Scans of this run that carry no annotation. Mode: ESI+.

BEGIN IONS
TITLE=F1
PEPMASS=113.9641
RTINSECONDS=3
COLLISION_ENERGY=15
88.972 100
87.932 83
101.927 58
61.081 56
88.886 50
END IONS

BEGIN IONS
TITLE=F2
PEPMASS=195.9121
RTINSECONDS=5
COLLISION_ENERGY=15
120.952 100
138.966 68
118.920 37
120.956 33
136.930 22
126.904 17
104.946 15
124.111 15
113.966 14
141.162 13
END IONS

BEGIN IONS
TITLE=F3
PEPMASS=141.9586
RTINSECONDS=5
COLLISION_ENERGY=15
70.062 100
102.955 43
79.712 38
END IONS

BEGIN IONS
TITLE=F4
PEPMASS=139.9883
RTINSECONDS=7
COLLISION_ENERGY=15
117.961 100
98.962 81
123.151 72
138.075 70
69.989 70
94.904 67
116.104 61
135.823 61
135.989 57
50.933 44
END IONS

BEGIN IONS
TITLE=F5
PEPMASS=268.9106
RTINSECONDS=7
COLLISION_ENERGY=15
137.878 100
127.906 95
189.807 90
194.913 90
180.996 85
221.866 68
118.920 66
185.064 66
200.926 66
191.001 56
END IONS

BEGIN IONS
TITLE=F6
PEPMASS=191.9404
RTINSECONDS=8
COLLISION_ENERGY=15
134.892 100
122.954 56
132.906 48
108.951 43
150.907 37
161.835 35
124.915 32
END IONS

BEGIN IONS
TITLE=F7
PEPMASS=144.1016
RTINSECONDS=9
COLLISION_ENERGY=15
144.104 100
119.090 50
84.959 40
END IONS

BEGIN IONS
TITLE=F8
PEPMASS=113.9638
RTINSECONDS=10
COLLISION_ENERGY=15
66.966 100
109.138 71
110.044 65
72.064 54
96.878 46
102.131 42
75.086 40
108.956 29
END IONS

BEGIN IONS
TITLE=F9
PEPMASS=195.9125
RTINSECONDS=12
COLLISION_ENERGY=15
120.954 100
149.910 42
152.062 41
120.927 40
138.965 38
136.046 38
176.900 37
118.919 32
105.069 31
96.070 26
END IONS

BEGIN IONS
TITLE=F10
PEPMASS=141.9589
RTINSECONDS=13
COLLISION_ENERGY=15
104.012 100
56.942 57
100.954 35
124.109 27
END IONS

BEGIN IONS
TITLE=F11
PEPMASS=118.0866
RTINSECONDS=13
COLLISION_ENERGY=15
58.066 100
END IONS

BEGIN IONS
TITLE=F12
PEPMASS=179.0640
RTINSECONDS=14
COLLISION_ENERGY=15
136.020 100
161.023 95
138.964 78
120.952 64
136.931 55
150.046 47
122.914 40
176.900 36
125.897 25
END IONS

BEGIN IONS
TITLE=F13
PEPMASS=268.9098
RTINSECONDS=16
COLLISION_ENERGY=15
157.892 100
210.878 99
182.937 83
208.865 64
203.893 63
182.922 62
101.901 51
174.857 45
212.915 34
198.927 32
END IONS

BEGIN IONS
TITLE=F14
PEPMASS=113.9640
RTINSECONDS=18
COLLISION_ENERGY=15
62.945 100
52.969 82
95.062 77
64.966 74
87.930 56
96.962 49
73.938 38
END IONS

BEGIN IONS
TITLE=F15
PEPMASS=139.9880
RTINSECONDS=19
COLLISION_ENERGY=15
100.956 100
103.958 39
72.957 26
END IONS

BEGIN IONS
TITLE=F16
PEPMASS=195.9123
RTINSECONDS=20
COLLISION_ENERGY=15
138.967 100
138.959 74
140.960 70
120.952 49
181.988 46
116.934 37
165.020 30
138.954 30
118.924 29
177.907 24
END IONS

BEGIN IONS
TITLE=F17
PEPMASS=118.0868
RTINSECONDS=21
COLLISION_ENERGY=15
50.113 100
END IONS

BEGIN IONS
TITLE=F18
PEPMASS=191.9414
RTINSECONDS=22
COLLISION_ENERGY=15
107.054 100
118.923 91
86.091 73
132.905 70
116.911 56
169.941 56
124.908 47
124.963 31
152.901 30
107.050 14
END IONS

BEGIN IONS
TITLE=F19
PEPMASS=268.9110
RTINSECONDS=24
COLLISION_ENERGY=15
70.066 100
202.794 96
156.890 71
149.905 66
186.935 63
192.869 61
264.850 55
132.902 54
203.850 52
112.900 51
END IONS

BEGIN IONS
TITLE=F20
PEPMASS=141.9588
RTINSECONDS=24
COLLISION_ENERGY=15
83.444 100
98.960 45
116.503 31
104.050 25
102.014 20
END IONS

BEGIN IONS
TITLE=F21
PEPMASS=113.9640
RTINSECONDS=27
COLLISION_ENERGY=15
53.983 100
111.025 47
101.905 44
104.119 43
55.897 30
62.063 28
85.980 21
64.053 20
85.069 19
END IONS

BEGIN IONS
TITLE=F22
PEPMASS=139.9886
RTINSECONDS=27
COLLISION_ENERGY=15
98.961 100
100.954 63
98.927 59
103.010 59
118.945 48
78.954 23
113.941 23
100.959 15
END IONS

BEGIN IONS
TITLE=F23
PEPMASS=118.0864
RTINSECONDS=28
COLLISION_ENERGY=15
118.086 100
END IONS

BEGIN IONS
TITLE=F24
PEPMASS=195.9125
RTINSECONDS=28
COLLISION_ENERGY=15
140.958 100
122.947 73
138.964 71
110.070 65
120.916 63
132.903 51
156.979 47
118.921 44
113.962 39
120.951 38
END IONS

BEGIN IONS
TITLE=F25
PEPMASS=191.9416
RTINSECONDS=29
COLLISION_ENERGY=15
142.956 100
136.935 89
135.043 88
150.047 88
136.928 82
75.022 77
117.070 60
130.904 48
134.893 46
131.084 46
END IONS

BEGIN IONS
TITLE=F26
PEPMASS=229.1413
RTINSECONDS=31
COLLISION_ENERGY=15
132.908 100
150.909 83
150.915 62
167.919 58
128.910 47
148.910 37
138.106 36
66.898 35
151.903 31
168.004 30
END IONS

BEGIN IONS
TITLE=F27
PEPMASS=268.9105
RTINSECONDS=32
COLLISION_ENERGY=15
231.860 100
226.927 99
182.937 98
198.930 85
149.911 79
212.869 79
170.911 66
226.198 62
176.895 61
226.919 58
END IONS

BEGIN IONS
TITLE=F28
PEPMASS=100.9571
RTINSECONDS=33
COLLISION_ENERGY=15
81.097 100
82.810 93
END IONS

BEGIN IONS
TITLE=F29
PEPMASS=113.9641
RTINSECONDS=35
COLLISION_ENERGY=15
98.964 100
72.935 51
63.082 49
54.990 47
99.905 46
72.940 27
END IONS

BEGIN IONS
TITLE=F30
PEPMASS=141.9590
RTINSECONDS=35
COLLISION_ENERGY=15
102.955 100
97.968 83
84.958 79
101.959 43
102.015 42
85.102 36
123.959 36
98.962 35
103.014 33
END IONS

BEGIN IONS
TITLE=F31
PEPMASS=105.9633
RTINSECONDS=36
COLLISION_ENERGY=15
82.998 100
END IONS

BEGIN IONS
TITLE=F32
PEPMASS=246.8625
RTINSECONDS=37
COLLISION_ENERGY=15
144.914 100
183.926 97
99.929 91
198.929 87
140.070 72
165.911 72
150.917 60
130.929 59
189.049 56
84.961 47
END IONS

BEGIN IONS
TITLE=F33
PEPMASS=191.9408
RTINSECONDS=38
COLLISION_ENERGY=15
62.087 100
88.087 75
110.973 73
132.903 56
152.917 52
130.945 48
153.005 47
156.848 45
66.960 43
78.943 40
END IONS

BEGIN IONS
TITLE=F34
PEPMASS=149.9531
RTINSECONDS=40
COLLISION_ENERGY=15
132.102 100
89.942 79
130.972 68
68.943 63
END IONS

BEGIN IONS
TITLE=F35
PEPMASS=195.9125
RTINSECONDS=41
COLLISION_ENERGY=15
113.964 100
80.049 73
120.941 62
118.922 59
124.964 57
137.028 54
74.930 49
138.966 41
139.965 34
136.931 31
END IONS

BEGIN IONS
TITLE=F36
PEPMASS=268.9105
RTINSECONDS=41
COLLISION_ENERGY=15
224.885 100
168.117 97
182.936 95
174.868 86
128.892 78
191.891 76
212.866 70
172.867 68
189.937 68
182.027 65
END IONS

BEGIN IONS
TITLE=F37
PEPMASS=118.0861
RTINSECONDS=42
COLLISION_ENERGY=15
118.087 100
END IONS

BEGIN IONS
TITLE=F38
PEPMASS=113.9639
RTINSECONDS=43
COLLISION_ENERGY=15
100.131 100
110.953 80
100.049 63
101.987 63
93.037 37
60.990 29
END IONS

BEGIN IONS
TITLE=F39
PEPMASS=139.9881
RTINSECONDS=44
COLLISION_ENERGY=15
134.098 100
84.959 42
136.940 39
60.987 34
87.920 18
99.987 17
END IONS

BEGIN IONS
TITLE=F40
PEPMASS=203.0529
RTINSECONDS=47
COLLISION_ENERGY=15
120.109 100
162.105 78
194.222 76
146.893 68
152.957 67
95.061 65
150.909 63
137.817 60
77.888 33
98.920 32
END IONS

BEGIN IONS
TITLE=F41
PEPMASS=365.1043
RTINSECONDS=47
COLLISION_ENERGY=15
365.102 100
203.050 58
289.844 37
242.200 32
227.279 27
303.095 26
292.830 26
253.821 24
227.884 23
277.801 23
END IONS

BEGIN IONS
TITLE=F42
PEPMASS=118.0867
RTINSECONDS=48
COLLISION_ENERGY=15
118.094 100
END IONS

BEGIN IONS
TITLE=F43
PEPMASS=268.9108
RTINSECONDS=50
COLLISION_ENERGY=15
156.891 100
130.897 82
173.879 65
176.064 60
180.920 59
137.986 54
86.068 52
84.080 50
132.905 50
131.088 49
END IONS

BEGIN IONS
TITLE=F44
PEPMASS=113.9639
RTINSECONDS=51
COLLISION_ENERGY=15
73.047 100
88.118 22
77.111 14
109.865 14
END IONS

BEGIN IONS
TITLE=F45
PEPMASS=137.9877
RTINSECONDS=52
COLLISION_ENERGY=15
98.963 100
110.033 37
92.025 24
95.062 24
119.032 22
65.014 19
120.080 16
96.961 10
94.039 9
131.057 8
END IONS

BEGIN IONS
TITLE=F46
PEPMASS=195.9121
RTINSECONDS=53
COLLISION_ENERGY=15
120.954 100
168.079 55
125.098 51
104.058 43
78.953 42
127.900 37
118.919 36
158.969 36
179.109 36
180.033 34
END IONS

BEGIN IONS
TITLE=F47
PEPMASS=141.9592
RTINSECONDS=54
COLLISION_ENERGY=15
102.011 100
104.061 49
84.958 47
94.983 43
75.985 33
END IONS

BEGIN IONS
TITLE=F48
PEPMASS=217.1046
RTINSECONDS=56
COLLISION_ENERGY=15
118.921 100
169.014 81
149.915 56
130.899 55
136.932 45
154.946 33
72.937 30
56.964 29
178.922 29
139.973 27
END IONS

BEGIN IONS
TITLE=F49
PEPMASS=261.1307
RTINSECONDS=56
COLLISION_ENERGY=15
261.130 100
178.920 23
203.862 14
136.931 11
111.894 11
204.865 10
143.894 9
132.904 8
202.867 8
147.046 8
END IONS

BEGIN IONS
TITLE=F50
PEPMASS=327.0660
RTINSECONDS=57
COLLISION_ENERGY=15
195.000 100
209.873 53
131.062 46
196.999 43
251.898 27
227.885 20
246.047 15
213.007 13
289.839 12
196.993 10
END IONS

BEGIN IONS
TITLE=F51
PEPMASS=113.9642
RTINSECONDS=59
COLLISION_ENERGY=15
104.061 100
88.024 97
86.914 91
75.896 69
101.041 53
107.957 53
51.017 50
65.021 50
100.959 50
65.926 47
END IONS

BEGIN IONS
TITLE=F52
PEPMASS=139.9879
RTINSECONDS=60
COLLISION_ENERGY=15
98.960 100
132.453 88
102.056 64
END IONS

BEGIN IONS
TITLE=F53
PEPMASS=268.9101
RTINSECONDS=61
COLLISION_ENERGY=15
84.960 100
156.892 80
194.910 63
198.935 61
96.935 47
189.901 47
198.157 46
242.924 46
211.116 42
231.860 35
END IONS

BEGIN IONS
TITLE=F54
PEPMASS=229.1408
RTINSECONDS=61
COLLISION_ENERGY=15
132.907 100
151.917 87
132.903 76
171.109 66
218.012 63
142.957 59
191.943 53
131.045 45
115.934 41
128.904 41
END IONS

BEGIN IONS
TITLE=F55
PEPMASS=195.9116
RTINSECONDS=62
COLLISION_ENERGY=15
138.963 100
138.953 86
140.960 86
136.932 78
128.971 65
138.065 65
158.973 58
131.993 47
134.890 44
125.098 42
END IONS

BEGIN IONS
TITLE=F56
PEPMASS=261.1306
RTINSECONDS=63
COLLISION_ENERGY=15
261.132 100
161.898 70
202.868 61
168.926 52
82.972 50
198.933 49
202.852 42
221.033 42
199.932 38
133.911 37
END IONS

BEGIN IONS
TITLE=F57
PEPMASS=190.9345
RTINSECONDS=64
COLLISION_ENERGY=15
128.987 100
173.075 93
132.904 84
189.076 80
146.918 71
64.936 64
180.036 62
72.939 31
END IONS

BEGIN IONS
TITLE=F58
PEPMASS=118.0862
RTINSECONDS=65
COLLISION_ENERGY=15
118.086 100
118.074 96
118.149 79
END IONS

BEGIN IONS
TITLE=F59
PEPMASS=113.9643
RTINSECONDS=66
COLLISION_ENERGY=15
109.107 100
95.000 54
101.028 30
91.087 19
END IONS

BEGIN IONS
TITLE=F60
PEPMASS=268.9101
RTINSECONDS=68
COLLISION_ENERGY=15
164.926 100
226.922 93
192.876 84
212.866 64
148.061 62
212.894 59
187.994 55
212.873 51
149.907 50
128.898 48
END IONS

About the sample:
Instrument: Waters SYNAPT G2-S
